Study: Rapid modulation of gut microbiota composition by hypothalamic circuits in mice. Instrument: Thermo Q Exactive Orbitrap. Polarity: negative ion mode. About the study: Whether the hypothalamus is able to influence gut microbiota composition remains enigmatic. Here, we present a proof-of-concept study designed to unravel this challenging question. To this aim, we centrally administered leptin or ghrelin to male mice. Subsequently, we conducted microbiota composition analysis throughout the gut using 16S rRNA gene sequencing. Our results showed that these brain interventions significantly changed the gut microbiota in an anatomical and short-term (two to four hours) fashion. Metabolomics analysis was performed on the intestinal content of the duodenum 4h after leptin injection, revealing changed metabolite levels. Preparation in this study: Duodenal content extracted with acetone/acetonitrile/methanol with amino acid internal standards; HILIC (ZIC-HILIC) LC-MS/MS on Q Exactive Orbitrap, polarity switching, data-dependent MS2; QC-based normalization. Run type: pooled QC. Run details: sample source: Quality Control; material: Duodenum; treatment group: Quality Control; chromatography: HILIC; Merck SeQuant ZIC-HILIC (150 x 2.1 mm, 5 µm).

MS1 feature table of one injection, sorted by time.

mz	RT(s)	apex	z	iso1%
72.9932	823	8.4e4	-	-
118.9053	823	5.1e4	-	-
114.0208	823	4.5e4	-	-
197.0674	823	4.2e4	-	-
91.0974	823	4.1e4	-	-
113.0257	826	6.6e4	-	-
182.9763	826	3.0e4	-	-
299.9189	826	2.9e4	-	-
68.9957	830	4.4e5	-	-
134.8663	830	3.6e5	-	-
164.9580	830	3.1e5	-	-
217.9922	830	1.8e5	-	-
259.1045	830	1.3e5	-	-
254.0153	830	7.3e4	-	-
203.9373	830	7.2e4	-	-
159.9663	830	7.2e4	-	-
540.0528	830	4.8e4	-	-
322.0448	830	4.6e4	-	-
168.9822	830	4.4e4	-	-
188.9825	830	3.5e4	-	-
91.0277	833	3.8e5	-	-
174.0029	833	1.2e5	-	-
232.9444	833	1.2e5	-	-
423.0816	833	9.0e4	-	-
91.0167	833	7.3e4	-	-
135.9722	833	6.8e4	-	-
194.9248	833	5.2e4	-	-
124.9852	833	4.8e4	-	-
224.0416	833	4.6e4	-	-
216.9288	833	4.4e4	-	-
156.0062	833	3.7e4	-	-
226.0653	833	3.2e4	-	-
295.2279	833	2.3e4	-	-
232.0942	836	2.5e5	-	-
169.0516	836	8.6e4	-	-
292.1151	836	6.4e4	-	-
98.0257	836	5.4e4	-	-
144.0677	836	3.4e4	-	-
238.0207	836	3.2e4	-	-
132.9556	836	3.0e4	-	-
191.0681	839	5.6e5	-	-
208.9351	839	3.0e5	-	-
157.9773	839	1.9e5	-	-
248.9603	839	1.6e5	-	-
210.9321	839	1.2e5	-	-
237.9504	839	1.1e5	-	-
182.9807	839	8.9e4	-	-
326.9034	839	8.1e4	-	-
254.9264	839	4.5e4	-	-
157.0128	842	1.5e5	-	-
286.9506	842	9.2e4	-	-
316.9480	842	5.3e4	-	-
126.9063	842	4.6e4	-	-
160.8981	842	3.0e4	-	-
249.9347	842	3.0e4	-	-
162.8951	842	2.6e4	-	-
68.9954	846	3.5e5	-	-
90.9803	846	2.6e5	-	-
181.9481	846	1.2e5	-	-
124.0416	846	3.9e4	-	-
280.0285	846	3.5e4	-	-
159.9730	849	1.5e5	-	-
218.0788	849	1.2e5	-	-
313.9307	849	1.2e5	-	-
154.9294	849	6.1e4	-	-
222.9842	849	4.6e4	-	-
357.2504	849	4.5e4	-	-
115.0161	849	3.6e4	-	-
300.9322	849	3.5e4	-	-
248.0778	849	3.4e4	-	-
257.9187	849	3.1e4	-	-
62.0014	849	2.0e4	-	-
180.9739	852	2.5e5	-	-
172.9587	852	2.2e5	-	-
90.9956	852	1.9e5	-	-
91.0145	852	1.5e5	-	-
236.9535	852	1.5e5	1	19
145.9428	852	4.0e4	-	-
174.0997	852	3.9e4	-	-
149.0478	852	3.5e4	-	-
201.0022	852	3.4e4	-	-
221.9034	852	2.8e4	-	-
229.0055	855	9.2e4	-	-
142.9829	855	8.0e4	-	-
147.9641	855	5.5e4	-	-
286.9118	855	5.3e4	-	-
162.9410	855	4.7e4	-	-
165.0315	855	3.2e4	-	-
289.0674	855	2.8e4	-	-
333.9382	855	2.6e4	-	-
90.9819	858	3.7e5	-	-
148.9712	858	8.0e4	-	-
112.9386	858	6.9e4	-	-
180.9006	858	6.4e4	-	-
104.9551	858	5.4e4	-	-
275.9057	858	4.0e4	-	-
300.9010	858	3.8e4	-	-
233.9306	858	3.1e4	-	-
141.9868	858	2.8e4	-	-
160.8430	862	3.6e5	-	-
